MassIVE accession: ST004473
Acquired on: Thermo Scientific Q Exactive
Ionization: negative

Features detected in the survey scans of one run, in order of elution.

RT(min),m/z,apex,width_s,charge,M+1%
17.11,556.887,1.8e5,8,-,-
17.11,428.941,1.4e5,10,-,-
17.11,580.848,7.2e4,3,-,-
17.11,93.046,5.7e4,16,-,-
17.12,144.975,3.8e5,8,-,-
17.12,524.938,3.5e5,12,-,-
17.12,376.906,3.4e5,12,-,-
17.12,458.910,3.2e5,9,-,-
17.12,101.981,2.9e5,5,-,-
17.12,380.935,2.9e5,13,-,-
17.12,418.974,2.4e5,11,-,-
17.12,239.997,2.3e5,13,-,-
17.12,490.915,2.1e5,7,-,-
17.12,474.884,1.7e5,6,-,-
17.12,548.899,1.7e5,9,-,-
17.12,173.957,1.2e5,6,-,-
17.12,136.991,1.2e5,12,-,-
17.12,263.148,1.2e5,7,-,-
17.12,288.978,1.2e5,4,-,-
17.12,97.000,8.6e4,3,-,-
17.12,526.917,7.6e4,8,-,-
17.12,138.970,5.5e4,10,-,-
17.13,304.940,3.5e5,15,-,-
17.13,592.947,2.4e5,9,-,-
17.13,510.943,2.4e5,8,-,-
17.13,572.918,2.0e5,9,-,-
17.13,638.890,1.9e5,10,-,-
17.13,232.979,1.8e5,7,-,-
17.13,232.925,1.2e5,3,-,-
17.13,564.874,1.2e5,8,-,-
17.13,235.953,1.0e5,3,-,-
17.13,405.005,6.7e4,6,-,-
17.13,670.896,6.7e4,3,-,-
17.14,196.994,4.4e5,5,-,-
17.14,564.931,1.8e5,8,-,-
17.14,279.990,1.6e5,10,-,-
17.14,498.902,1.1e5,7,-,-
17.14,104.035,7.6e4,4,-,-
17.14,166.014,7.5e4,6,-,-
17.14,227.202,7.5e4,6,-,-
17.14,370.917,7.0e4,7,-,-
17.15,248.985,2.7e5,10,-,-
17.15,443.996,2.3e5,11,-,-
17.15,435.952,1.9e5,15,-,-
17.15,580.905,1.7e5,12,-,-
17.15,518.931,1.7e5,7,-,-
17.15,690.925,1.3e5,5,-,-
17.15,402.917,1.2e5,10,-,-
17.15,525.999,1.1e5,7,-,-
17.15,495.917,9.2e4,4,-,-
17.15,128.045,9.1e4,66,-,-
17.15,117.056,8.6e4,4,-,-
17.15,852.952,8.2e4,4,-,-
17.16,98.975,3.1e5,9,-,-
17.16,130.060,2.5e5,15,-,-
17.16,436.928,2.1e5,8,-,-
17.16,369.972,1.1e5,8,-,-
17.17,223.125,3.9e5,4,-,-
17.17,322.995,3.3e5,16,-,-
17.17,532.955,2.2e5,2,-,-
17.17,662.908,1.9e5,12,-,-
17.17,646.877,1.7e5,6,-,-
17.17,345.217,1.2e5,4,-,-
17.17,503.934,1.1e5,3,-,-
17.17,616.908,1.0e5,6,-,-
17.17,760.886,9.6e4,4,-,-
17.17,236.065,9.5e4,7,-,-
17.17,507.926,9.1e4,6,-,-
17.17,755.977,8.7e4,4,-,-
17.17,247.103,7.9e4,3,-,-
17.18,444.991,1.6e5,8,-,-
17.18,712.906,1.4e5,5,-,-
17.18,179.976,1.2e5,3,-,-
17.19,540.912,3.2e5,11,-,-
17.19,205.974,1.9e5,11,-,-
17.19,756.953,1.8e5,12,-,-
17.19,246.857,1.7e5,7,-,-
17.19,245.997,1.4e5,8,-,-
17.19,802.896,1.3e5,4,-,-
17.19,517.452,1.3e5,5,-,-
17.20,322.000,3.5e5,18,-,-
17.20,180.932,3.1e5,7,-,-
17.20,509.968,2.4e5,9,-,-
17.20,654.922,2.3e5,8,-,-
17.20,305.191,2.2e5,4,-,-
17.20,330.964,1.7e5,12,-,-
17.20,428.959,1.6e5,8,-,-
17.20,544.939,1.5e5,5,-,-
17.20,328.794,1.4e5,7,-,-
17.20,484.920,1.2e5,7,-,-
17.20,82.003,1.2e5,6,-,-
17.20,387.266,1.2e5,3,-,-
17.20,210.000,1.1e5,11,-,-
17.20,884.899,9.4e4,6,-,-
17.21,369.980,4.4e5,14,-,-
17.21,568.986,3.5e5,12,-,-
17.21,674.950,3.0e5,12,-,-
17.21,386.784,2.9e5,7,-,-
17.21,517.955,2.3e5,19,-,-
17.21,344.812,2.1e5,8,-,-
17.21,491.953,1.9e5,3,-,-
17.21,673.975,1.8e5,3,-,-
17.21,451.976,1.7e5,2,-,-
17.21,600.934,1.7e5,9,-,-
17.21,454.945,1.6e5,7,-,-
17.21,630.903,1.4e5,9,-,-
17.21,736.924,1.3e5,3,-,-
17.21,468.706,1.1e5,3,-,-
17.21,127.015,1.1e5,4,-,-
17.21,74.024,9.0e4,3,-,-
17.21,696.932,4.0e5,10,-,-
17.21,493.985,3.0e5,7,-,-
17.21,565.940,2.9e5,12,-,-
17.21,688.945,2.6e5,18,-,-
17.21,329.980,2.0e5,15,-,-
17.21,232.965,1.5e5,12,-,-
17.21,138.988,1.5e5,11,-,-
17.21,578.952,1.4e5,7,-,-
17.21,452.984,1.3e5,11,-,-
17.21,496.949,1.3e5,7,-,-
17.21,221.031,6.0e4,4,-,-
17.22,166.994,2.4e5,20,-,-
17.22,101.011,1.9e5,6,-,-
17.22,487.001,1.4e5,4,-,-
17.22,117.019,9.7e4,4,-,-
17.23,411.983,3.1e5,12,-,-
17.23,647.944,2.8e5,6,2,43
17.23,487.930,2.4e5,7,-,-
17.23,442.964,2.2e5,9,-,-
17.23,729.947,1.7e5,3,-,-
17.23,528.932,1.7e5,13,-,-
17.23,422.968,1.6e5,7,-,-
17.23,546.974,1.5e5,4,-,-
17.23,447.967,1.5e5,7,-,-
17.23,585.936,1.4e5,4,-,-
17.23,329.175,1.3e5,6,-,-
17.23,563.957,1.2e5,3,-,-
17.23,74.024,9.5e4,3,-,-
17.23,522.955,6.3e4,5,-,-
17.24,712.963,4.2e5,13,-,-
17.24,573.956,2.9e5,8,-,-
17.24,512.957,2.6e5,8,-,-
17.24,942.940,2.4e5,4,-,-
17.24,263.149,2.2e5,6,-,-
17.24,860.937,2.0e5,4,-,-
17.24,630.932,2.0e5,7,-,-
17.24,650.989,1.9e5,5,-,-
17.24,636.464,1.8e5,7,-,-
17.24,236.065,1.7e5,7,-,-
17.24,826.914,1.4e5,7,-,-
17.24,247.105,1.4e5,7,-,-
17.24,137.028,1.3e5,10,-,-
17.24,486.983,1.3e5,10,-,-
17.25,387.269,3.9e5,6,-,-
17.25,606.942,3.8e5,13,-,-
17.25,404.003,3.5e5,22,-,-
17.25,778.935,3.0e5,11,-,-
17.25,99.038,2.9e5,11,-,-
17.25,181.087,2.8e5,7,-,-
17.25,345.220,2.7e5,6,-,-
17.25,412.967,2.6e5,10,-,-
17.25,794.966,2.6e5,8,-,-
17.25,606.999,2.4e5,10,-,-
17.25,492.006,1.4e5,3,-,-
17.25,469.353,1.4e5,5,-,-
17.26,536.948,3.3e5,6,-,-
17.26,610.935,3.0e5,13,-,-
17.26,561.975,3.0e5,5,-,-
17.26,513.488,1.8e5,3,-,-
17.26,652.438,1.7e5,3,-,-
17.27,120.016,3.3e5,12,-,-
17.27,213.086,3.0e5,10,-,-
17.27,82.003,1.8e5,7,-,-
17.27,712.933,1.7e5,5,-,-
17.27,771.449,6.2e4,5,-,-
17.28,553.960,3.4e5,16,-,-
17.28,660.955,3.2e5,8,-,-
17.28,568.010,2.6e5,3,-,-
17.28,428.014,2.6e5,9,-,-
17.28,410.003,2.2e5,5,-,-
17.28,307.998,1.7e5,18,-,-
17.28,846.943,1.4e5,7,-,-
17.28,171.027,1.2e5,22,-,-
17.29,451.983,4.5e5,20,-,-
17.29,635.963,4.0e5,5,-,-
17.29,265.017,3.6e5,30,-,-
17.29,183.013,3.3e5,22,-,-
17.29,346.011,2.8e5,19,-,-
17.29,744.911,2.0e5,12,-,-
17.29,595.462,1.7e5,5,-,-
17.29,203.033,1.4e5,13,-,-
17.30,577.949,3.7e5,10,-,-
17.30,655.959,2.9e5,6,-,-
17.30,330.989,2.9e5,24,-,-
17.30,558.455,2.5e5,14,-,-
17.30,659.979,2.4e5,12,-,-
17.30,264.008,2.2e5,8,-,-
17.30,340.990,2.1e5,8,-,-
17.30,682.937,2.1e5,7,-,-
17.30,314.969,1.8e5,4,-,-
17.30,671.933,1.8e5,4,-,-
17.30,818.927,1.5e5,7,-,-
17.30,410.721,1.3e5,21,-,-
17.31,618.951,4.5e5,6,-,-
17.31,475.950,3.7e5,16,-,-
17.31,180.038,2.3e5,6,-,-
17.31,614.958,2.1e5,4,-,-
17.31,197.049,1.7e5,12,-,-
17.32,774.942,3.5e5,7,-,-
17.32,569.934,3.1e5,3,-,-
17.32,742.958,2.8e5,10,-,-
17.32,495.946,2.3e5,14,-,-
17.32,404.998,2.2e5,17,-,-
17.32,227.005,2.2e5,2,-,-
17.32,247.106,9.1e4,3,-,-
17.33,836.977,4.2e5,26,-,-
17.33,181.087,2.8e5,16,-,-
17.33,734.440,2.5e5,6,-,-
17.33,245.997,1.5e5,5,-,-
17.34,225.994,2.1e5,10,-,-
17.35,140.980,1.3e5,9,-,-
17.36,342.979,4.2e5,34,-,-
17.36,128.005,3.8e5,16,-,-
17.36,248.997,2.5e5,17,-,-
17.36,602.976,2.4e5,4,-,-
17.36,413.003,2.2e5,9,-,-
17.36,121.014,2.1e5,12,-,-
17.36,534.981,2.0e5,4,-,-
17.36,650.013,1.9e5,7,-,-
17.36,522.954,1.6e5,3,-,-
17.36,845.465,4.0e5,6,-,-
17.36,733.940,3.9e5,4,-,-
17.36,599.958,3.8e5,6,-,-
17.36,676.965,3.5e5,11,-,-
17.36,582.981,3.2e5,14,-,-
17.36,140.009,1.5e5,7,-,-
17.37,505.473,4.4e5,8,-,-
17.37,554.991,3.5e5,11,-,-
17.37,411.254,1.4e5,20,-,-
17.38,722.962,2.1e5,12,-,-
17.38,643.979,1.9e5,4,-,-
17.38,587.964,1.8e5,16,-,-
17.38,492.641,7.7e4,6,-,-
17.39,344.810,3.4e5,15,-,-
17.39,262.876,2.7e5,7,-,-
17.39,82.003,2.1e5,5,-,-
17.39,595.462,1.7e5,3,-,-
17.41,464.471,2.0e5,4,-,-
17.41,171.103,1.8e5,4,-,-
17.41,898.939,1.6e5,6,-,-
17.42,927.467,3.9e5,11,-,-
17.42,816.442,3.7e5,2,-,-
17.42,751.983,3.6e5,4,-,-
17.42,918.979,3.6e5,4,-,-
17.42,644.973,2.8e5,5,-,-
17.42,486.006,2.7e5,7,-,-
17.42,225.027,2.7e5,16,-,-
17.42,717.994,2.6e5,4,-,-
17.42,546.975,2.4e5,10,-,-
17.42,677.495,2.3e5,10,-,-
17.42,545.480,1.9e5,3,-,-
17.42,614.959,1.7e5,3,-,-
17.42,740.502,1.5e5,6,-,-
17.43,144.024,3.9e5,27,-,-
17.43,730.477,3.2e5,6,-,-
17.43,554.041,2.2e5,5,-,-
17.43,645.961,2.0e5,6,-,-
17.43,852.950,1.8e5,12,-,-
17.43,222.982,1.7e5,6,-,-
17.43,304.962,1.6e5,11,-,-
17.44,741.956,3.5e5,12,-,-
17.44,210.000,1.9e5,13,-,-
17.44,574.554,7.8e4,4,-,-
17.45,664.984,4.1e5,19,-,-
17.45,537.016,3.9e5,13,-,-
17.45,689.476,3.9e5,7,-,-
17.45,521.969,3.0e5,10,-,-
17.45,863.006,2.6e5,5,-,-
17.45,586.482,2.0e5,6,-,-
17.45,811.978,1.6e5,3,-,-
17.45,143.071,1.6e5,6,-,-
17.45,374.006,1.5e5,4,-,-
17.46,815.943,4.5e5,8,-,-
17.46,868.925,4.0e5,24,-,-
17.46,799.046,3.1e5,12,-,-
17.46,905.010,2.9e5,10,-,-
17.46,770.948,2.8e5,8,-,-
17.46,599.455,2.6e5,16,-,-
17.46,595.992,2.4e5,10,-,-
17.46,283.961,2.2e5,4,-,-
17.46,824.962,2.2e5,11,-,-
17.46,823.985,2.1e5,4,-,-
17.46,726.977,1.8e5,6,-,-
17.46,101.010,1.8e5,2,-,-
17.46,756.542,1.7e5,3,-,-
17.46,129.092,8.9e4,4,-,-
17.47,468.946,4.5e5,31,-,-
17.47,513.488,4.5e5,10,-,-
17.47,636.493,4.3e5,8,-,-
17.47,659.953,4.2e5,9,-,-
17.47,623.982,4.2e5,11,-,-
17.47,511.026,3.7e5,21,-,-
17.47,615.953,3.5e5,8,-,-
17.47,898.446,3.3e5,6,-,-
17.47,792.985,3.1e5,9,-,-
17.47,782.958,2.7e5,3,-,-
17.47,979.948,2.7e5,8,2,89
17.47,874.985,2.7e5,8,-,-
17.47,838.545,2.2e5,6,-,-
17.47,447.967,2.0e5,8,-,-
17.47,697.956,1.9e5,6,-,-
17.47,430.983,1.9e5,3,-,-
17.47,362.982,1.8e5,5,-,-
17.48,903.506,4.1e5,6,-,-
17.48,562.970,3.5e5,7,-,-
17.48,633.979,2.7e5,8,-,-
17.48,734.441,1.8e5,8,-,-
17.48,724.984,1.8e5,6,-,-
17.48,510.016,1.6e5,21,-,-
17.48,575.434,9.7e4,11,-,-
17.49,550.948,4.3e5,28,-,-
17.49,83.025,3.6e5,3,-,-
17.49,758.968,3.1e5,9,-,-
17.49,98.975,2.3e5,7,-,-
17.49,915.986,2.2e5,4,-,-
17.49,504.996,1.9e5,10,-,-
17.50,692.974,3.5e5,6,-,-
17.50,554.015,3.5e5,13,-,-
17.50,932.528,2.9e5,4,-,-
17.50,592.977,2.8e5,14,-,-
17.50,973.027,2.5e5,4,-,-
17.50,685.976,2.3e5,7,-,-
17.50,687.019,2.3e5,6,-,-
17.50,686.961,1.7e5,3,-,-
17.50,674.981,3.4e5,6,-,-
17.50,669.966,3.3e5,7,-,-
17.50,628.966,2.9e5,6,-,-
17.50,897.497,2.8e5,11,-,-
17.50,563.013,2.8e5,7,-,-
17.50,156.001,2.0e5,6,-,-
17.50,166.994,1.5e5,5,-,-
17.50,816.934,9.8e4,3,-,-
17.51,809.523,4.2e5,7,-,-
17.51,756.040,3.5e5,4,-,-
17.51,838.044,3.1e5,3,-,-
17.51,344.813,2.9e5,12,-,-
17.51,550.623,2.5e5,4,-,-
17.51,262.877,2.4e5,4,-,-
17.51,560.978,2.1e5,13,-,-
17.51,292.011,1.7e5,8,-,-
17.52,566.470,4.0e5,12,-,-
17.52,717.018,4.0e5,8,-,-
17.52,944.007,3.9e5,7,2,85
17.52,331.000,3.8e5,24,-,-
17.52,751.983,3.7e5,3,-,-
17.52,603.972,3.4e5,3,-,-
17.52,891.025,3.3e5,6,2,85
17.52,551.444,3.1e5,10,-,-
17.52,939.447,3.1e5,10,-,-
17.52,534.995,2.8e5,4,-,-
17.52,619.020,2.7e5,8,-,-
17.52,942.998,2.6e5,4,-,-
17.52,956.989,2.5e5,5,-,-
17.52,799.970,2.5e5,11,-,-
17.52,985.509,2.2e5,4,-,-
17.52,478.975,2.0e5,10,-,-
17.52,427.301,1.8e5,13,-,-
17.52,633.545,8.9e4,3,-,-
17.52,846.942,8.7e4,3,-,-
17.52,545.480,7.6e4,5,-,-
17.53,886.466,4.2e5,10,2,76
17.53,390.001,3.3e5,7,-,-
17.53,345.220,3.3e5,20,-,-
17.53,390.034,3.2e5,11,-,-
17.53,715.982,2.6e5,6,-,-
17.53,124.002,2.3e5,6,-,-
17.53,701.456,1.8e5,10,-,-
17.53,82.003,8.8e4,9,-,-
17.54,897.945,4.1e5,11,-,-
17.54,607.973,3.4e5,6,-,-
17.54,224.015,3.2e5,34,-,-
17.54,813.015,3.0e5,5,-,-
17.54,823.959,2.8e5,4,-,-
17.54,472.037,2.3e5,10,-,-
17.54,404.998,2.0e5,7,-,-
17.54,586.483,2.0e5,4,-,-
17.54,546.962,1.9e5,12,-,-
17.54,426.736,1.7e5,11,-,-
17.55,632.952,4.4e5,15,-,-
17.55,505.473,4.4e5,11,2,47
17.55,770.977,3.9e5,12,-,-
17.55,471.985,3.9e5,13,-,-
17.55,966.959,3.8e5,12,-,-
17.55,938.947,3.6e5,8,-,-
17.55,717.966,3.5e5,13,-,-
17.55,493.492,3.5e5,13,-,-
17.55,857.445,3.0e5,16,-,-
17.55,962.049,2.9e5,3,-,-
17.55,308.031,2.6e5,12,-,-
17.55,118.969,2.3e5,5,-,-
